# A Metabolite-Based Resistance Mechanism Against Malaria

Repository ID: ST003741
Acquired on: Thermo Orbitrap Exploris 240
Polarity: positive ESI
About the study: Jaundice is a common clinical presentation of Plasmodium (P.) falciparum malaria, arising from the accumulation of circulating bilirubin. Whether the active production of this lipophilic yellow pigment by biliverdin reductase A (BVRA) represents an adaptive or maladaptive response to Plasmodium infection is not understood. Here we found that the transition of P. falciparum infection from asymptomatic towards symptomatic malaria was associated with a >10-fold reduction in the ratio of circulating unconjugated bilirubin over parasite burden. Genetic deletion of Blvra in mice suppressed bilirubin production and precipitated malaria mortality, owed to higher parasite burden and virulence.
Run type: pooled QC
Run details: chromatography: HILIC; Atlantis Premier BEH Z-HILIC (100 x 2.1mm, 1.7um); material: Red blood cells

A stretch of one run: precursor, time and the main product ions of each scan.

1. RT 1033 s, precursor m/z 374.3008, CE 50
mass	Abundance
85.214	100
86.550	93
100.156	100
102.670	99
111.158	98

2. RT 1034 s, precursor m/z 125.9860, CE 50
mass	Abundance
84.960	75
100.957	41
108.045	100

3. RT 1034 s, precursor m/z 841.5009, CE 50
mass	Abundance
493.995	99
734.376	100

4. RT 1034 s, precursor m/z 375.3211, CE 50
mass	Abundance
59.329	94
112.723	82
122.931	100
213.023	92
226.126	95
320.457	84
341.572	87

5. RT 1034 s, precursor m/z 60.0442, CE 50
mass	Abundance
42.034	2
43.018	32
60.044	100

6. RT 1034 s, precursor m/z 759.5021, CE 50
mass	Abundance
462.068	100
658.397	86

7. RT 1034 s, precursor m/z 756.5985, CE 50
mass	Abundance
94.193	75
105.367	75
135.726	70
228.413	99
228.438	100
236.237	76
243.643	79
275.242	75
362.330	83

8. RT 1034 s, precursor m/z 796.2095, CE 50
mass	Abundance
86.234	91
87.620	71
193.460	91
225.148	89
740.846	100

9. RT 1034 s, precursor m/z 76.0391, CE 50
mass	Abundance
76.040	100
76.094	79

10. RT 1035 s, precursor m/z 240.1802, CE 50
mass	Abundance
59.884	45
69.648	42
160.515	44
228.432	100

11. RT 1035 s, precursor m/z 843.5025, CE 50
mass	Abundance
434.269	82
485.234	84
505.981	88
508.238	81
620.530	89
623.601	90
711.826	100
838.038	95
838.767	77
839.701	85

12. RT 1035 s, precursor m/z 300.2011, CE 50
mass	Abundance
50.527	81
62.622	77
70.744	82
86.176	86
86.353	81
94.380	81
109.448	84
134.557	93
228.418	100
241.548	75

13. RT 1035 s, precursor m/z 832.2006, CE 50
mass	Abundance
110.071	100
120.081	79
129.102	39
129.824	30
186.121	34
187.134	31
193.158	37
520.402	34
790.913	38

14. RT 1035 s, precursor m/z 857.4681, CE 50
mass	Abundance
725.930	96
726.438	100
754.208	66

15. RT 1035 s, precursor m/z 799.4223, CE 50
mass	Abundance
419.002	97
561.409	100
643.548	92

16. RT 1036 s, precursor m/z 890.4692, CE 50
mass	Abundance
443.523	94
658.336	100
844.040	91

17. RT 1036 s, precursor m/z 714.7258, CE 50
mass	Abundance
1602.935	89
2036.680	100

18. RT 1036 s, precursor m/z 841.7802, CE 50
mass	Abundance
751.498	100

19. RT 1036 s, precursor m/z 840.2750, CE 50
mass	Abundance
105.594	65
110.071	94
110.303	62
125.750	68
150.364	67
665.449	77
737.797	100

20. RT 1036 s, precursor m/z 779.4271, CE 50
mass	Abundance
421.478	100
454.921	80
498.107	82
586.288	88
635.086	87
636.994	85
641.987	94
652.898	91
695.548	80
767.312	84

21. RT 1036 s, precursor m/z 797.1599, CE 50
mass	Abundance
657.489	100

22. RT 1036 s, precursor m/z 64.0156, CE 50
mass	Abundance
42.833	92
44.228	91
44.722	94
47.461	85
47.673	100
48.543	89
55.433	87
58.329	90
58.337	86
60.556	94

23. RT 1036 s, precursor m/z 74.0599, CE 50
mass	Abundance
46.065	100
74.060	8

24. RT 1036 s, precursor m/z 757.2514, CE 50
mass	Abundance
84.081	55
86.097	41
110.071	100
120.080	36
129.102	39
132.015	33
197.043	35
481.873	27

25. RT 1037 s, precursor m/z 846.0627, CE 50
mass	Abundance
90.427	25
110.071	100
120.081	37
474.436	30

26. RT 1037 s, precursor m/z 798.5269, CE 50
mass	Abundance
84.081	67
86.096	86
110.071	100
120.081	46
129.102	34
588.352	32
597.717	32
688.624	28
706.941	29
766.327	33

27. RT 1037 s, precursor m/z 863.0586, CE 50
mass	Abundance
798.253	100

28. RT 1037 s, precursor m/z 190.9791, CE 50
mass	Abundance
47.536	39
51.724	40
57.881	34
64.529	31
70.304	33
78.128	33
91.572	33
105.963	100

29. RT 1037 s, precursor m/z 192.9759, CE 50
mass	Abundance
61.966	55
81.044	64
107.959	100

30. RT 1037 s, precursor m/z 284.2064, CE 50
mass	Abundance
50.779	99
107.751	92
155.792	100

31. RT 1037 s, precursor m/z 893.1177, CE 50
mass	Abundance
459.302	100

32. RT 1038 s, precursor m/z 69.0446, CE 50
mass	Abundance
41.357	11
65.172	9
66.780	9
69.045	100

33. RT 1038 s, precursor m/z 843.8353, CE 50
mass	Abundance
447.951	100

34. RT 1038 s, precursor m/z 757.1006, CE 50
mass	Abundance
84.081	70
86.097	54
110.072	100
469.179	36
611.421	39

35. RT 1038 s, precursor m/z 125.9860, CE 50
mass	Abundance
57.970	89
81.557	98
84.960	100
85.246	83
96.238	84

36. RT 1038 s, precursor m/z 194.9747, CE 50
mass	Abundance
45.033	100
48.956	14
89.060	32
136.047	28

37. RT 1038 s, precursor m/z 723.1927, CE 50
mass	Abundance
91.852	83
110.071	100
189.324	83
303.113	95
371.645	90
536.443	82

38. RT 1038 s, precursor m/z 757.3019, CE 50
mass	Abundance
84.081	49
86.096	56
110.071	100
281.768	28

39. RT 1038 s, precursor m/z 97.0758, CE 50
mass	Abundance
42.935	12
44.963	12
50.967	13
61.888	16
97.076	100

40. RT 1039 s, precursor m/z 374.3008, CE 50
mass	Abundance
108.870	82
263.778	87
310.052	99
338.733	100

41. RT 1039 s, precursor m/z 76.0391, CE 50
mass	Abundance
48.814	50
76.039	100

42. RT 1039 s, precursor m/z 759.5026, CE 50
mass	Abundance
417.022	87
470.560	100
481.642	91
511.044	94
518.722	92
554.769	99
573.484	89
616.992	99
690.164	87
748.019	90

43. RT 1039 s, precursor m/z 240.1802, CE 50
mass	Abundance
89.060	100

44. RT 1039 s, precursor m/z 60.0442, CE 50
mass	Abundance
42.034	1
43.018	34
60.044	100

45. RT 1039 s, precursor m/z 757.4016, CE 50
mass	Abundance
84.081	92
86.097	49
110.072	100
116.969	35
141.102	34
159.159	44
356.906	39
507.027	36
589.901	39
693.584	41

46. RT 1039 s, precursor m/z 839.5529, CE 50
mass	Abundance
108.836	92
379.950	97
546.511	100

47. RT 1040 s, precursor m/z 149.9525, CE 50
mass	Abundance
49.171	100
65.839	90
67.434	94
98.940	94

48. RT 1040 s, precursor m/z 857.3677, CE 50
mass	Abundance
656.442	62
725.927	100
789.984	85
854.005	78

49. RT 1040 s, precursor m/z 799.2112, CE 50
mass	Abundance
735.608	100

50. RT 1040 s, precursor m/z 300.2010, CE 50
mass	Abundance
53.786	63
56.036	71
91.190	81
140.122	73
228.433	100

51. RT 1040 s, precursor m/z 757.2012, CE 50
mass	Abundance
84.081	60
86.097	34
98.962	28
110.071	100
436.119	35
579.021	34

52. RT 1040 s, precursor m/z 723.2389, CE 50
mass	Abundance
90.845	52
110.071	100
162.639	68
228.428	59

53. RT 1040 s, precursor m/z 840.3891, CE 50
mass	Abundance
105.564	40
110.071	100
121.408	38
129.103	46
172.986	37
188.711	43

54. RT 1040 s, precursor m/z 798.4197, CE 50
mass	Abundance
84.081	82
86.097	47
100.928	41
110.071	100
239.889	40

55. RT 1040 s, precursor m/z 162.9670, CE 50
mass	Abundance
41.132	79
65.929	100
88.165	99
121.989	82

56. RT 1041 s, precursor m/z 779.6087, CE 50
mass	Abundance
671.550	100

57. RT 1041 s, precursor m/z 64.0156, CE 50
mass	Abundance
53.733	100

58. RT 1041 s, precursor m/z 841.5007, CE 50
mass	Abundance
442.284	100
529.280	80

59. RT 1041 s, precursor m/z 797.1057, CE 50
mass	Abundance
543.836	100

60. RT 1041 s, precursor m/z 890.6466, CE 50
mass	Abundance
649.251	82
818.276	100
824.068	93

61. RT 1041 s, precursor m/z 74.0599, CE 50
mass	Abundance
46.065	100
74.060	8

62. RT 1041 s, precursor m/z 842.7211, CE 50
mass	Abundance
99.052	28
106.065	32
110.072	100
120.081	33
129.102	35
261.763	29
268.704	33
390.294	31
690.661	30
734.722	29

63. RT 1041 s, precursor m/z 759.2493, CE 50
mass	Abundance
496.172	100

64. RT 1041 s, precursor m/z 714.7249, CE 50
mass	Abundance
2027.669	100
2293.887	83

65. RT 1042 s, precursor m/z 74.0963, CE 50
mass	Abundance
46.065	10
74.096	100

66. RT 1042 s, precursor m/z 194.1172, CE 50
mass	Abundance
58.065	25
107.049	21
135.044	100
136.088	8
194.117	42

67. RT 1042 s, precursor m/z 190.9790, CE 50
mass	Abundance
45.146	38
49.332	36
56.386	35
105.963	100

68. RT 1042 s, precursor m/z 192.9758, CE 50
mass	Abundance
45.983	64
48.203	63
62.616	61
80.607	67
107.960	100

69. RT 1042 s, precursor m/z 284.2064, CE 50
mass	Abundance
86.393	100
128.743	100
148.444	91
209.331	85

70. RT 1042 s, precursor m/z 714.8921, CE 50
mass	Abundance
655.275	100

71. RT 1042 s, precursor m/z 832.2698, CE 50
mass	Abundance
94.738	51
104.492	54
110.071	100
117.801	47
120.081	67
157.590	55
474.790	55

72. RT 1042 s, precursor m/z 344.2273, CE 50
mass	Abundance
70.460	83
80.631	87
94.746	81
94.919	85
114.342	92
130.590	87
162.065	100
312.004	96

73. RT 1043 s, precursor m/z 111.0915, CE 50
mass	Abundance
70.065	18
111.092	100

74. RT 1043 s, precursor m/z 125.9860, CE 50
mass	Abundance
45.016	55
64.059	39
84.960	47
108.045	100

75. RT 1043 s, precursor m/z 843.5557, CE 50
mass	Abundance
404.629	80
435.121	96
474.256	91
480.948	84
484.247	77
538.098	85
627.364	87
762.988	100
839.929	80

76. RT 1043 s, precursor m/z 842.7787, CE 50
mass	Abundance
110.071	100
139.784	31
312.404	33
764.644	34

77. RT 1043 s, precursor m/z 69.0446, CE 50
mass	Abundance
42.783	9
43.722	11
45.439	10
45.995	10
69.045	100

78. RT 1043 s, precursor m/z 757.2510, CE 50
mass	Abundance
79.577	60
84.081	92
110.071	100
161.743	61
199.478	63
260.700	65
278.135	60
296.388	56

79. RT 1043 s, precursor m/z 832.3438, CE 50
mass	Abundance
106.784	56
110.071	100
120.081	96
181.361	54
765.663	78

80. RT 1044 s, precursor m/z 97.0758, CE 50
mass	Abundance
42.996	10
55.469	10
59.129	9
89.548	9
97.076	100

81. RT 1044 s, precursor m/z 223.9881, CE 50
mass	Abundance
62.725	78
80.353	79
91.622	79
144.609	100
161.569	85

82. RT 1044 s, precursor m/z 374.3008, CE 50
mass	Abundance
53.004	81
64.369	77
71.673	92
89.240	97
89.646	76
91.015	79
94.603	79
103.134	84
228.417	100

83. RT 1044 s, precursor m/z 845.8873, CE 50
mass	Abundance
424.837	94
726.677	100

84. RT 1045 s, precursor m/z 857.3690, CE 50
mass	Abundance
484.511	83
509.423	90
530.864	100

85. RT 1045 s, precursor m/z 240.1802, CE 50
mass	Abundance
55.808	100
62.173	86
69.133	92
108.265	84
151.962	85
220.255	85

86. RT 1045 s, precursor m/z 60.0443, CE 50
mass	Abundance
42.034	2
43.018	38
60.044	100

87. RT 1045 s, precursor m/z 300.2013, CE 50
mass	Abundance
88.710	94
119.586	78
275.181	100

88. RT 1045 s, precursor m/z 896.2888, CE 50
mass	Abundance
95.074	37
110.071	100
120.081	47
129.103	37
248.810	34
352.672	36

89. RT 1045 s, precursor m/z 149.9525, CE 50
mass	Abundance
52.621	100
55.401	81
62.560	73
91.186	72

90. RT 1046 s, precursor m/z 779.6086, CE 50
mass	Abundance
542.513	84
714.525	100

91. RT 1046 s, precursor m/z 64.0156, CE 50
mass	Abundance
40.764	86
43.051	100
43.715	86
48.316	98
49.059	93

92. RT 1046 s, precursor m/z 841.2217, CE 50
mass	Abundance
110.071	100
120.081	30
183.003	14
297.902	18

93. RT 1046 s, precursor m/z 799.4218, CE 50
mass	Abundance
84.081	72
86.096	37
110.071	100
226.812	32
312.169	31
318.157	29

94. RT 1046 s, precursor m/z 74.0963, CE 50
mass	Abundance
46.065	11
74.096	100

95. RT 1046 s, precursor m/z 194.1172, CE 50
mass	Abundance
58.065	24
107.049	27
135.044	100
194.117	62

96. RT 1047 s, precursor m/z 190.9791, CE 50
mass	Abundance
59.800	38
105.963	100
132.142	33

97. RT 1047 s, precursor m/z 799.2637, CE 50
mass	Abundance
796.051	100

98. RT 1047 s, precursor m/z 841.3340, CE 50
mass	Abundance
110.071	100
138.272	21
184.745	21
207.489	20
252.082	23
489.803	19

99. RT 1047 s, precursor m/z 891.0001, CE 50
mass	Abundance
110.071	100
114.704	29
120.081	38
135.589	26
228.430	37
391.997	26

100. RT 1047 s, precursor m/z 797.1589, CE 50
mass	Abundance
84.081	70
88.078	39
110.071	100
114.585	37
148.800	40
168.502	43
228.413	46
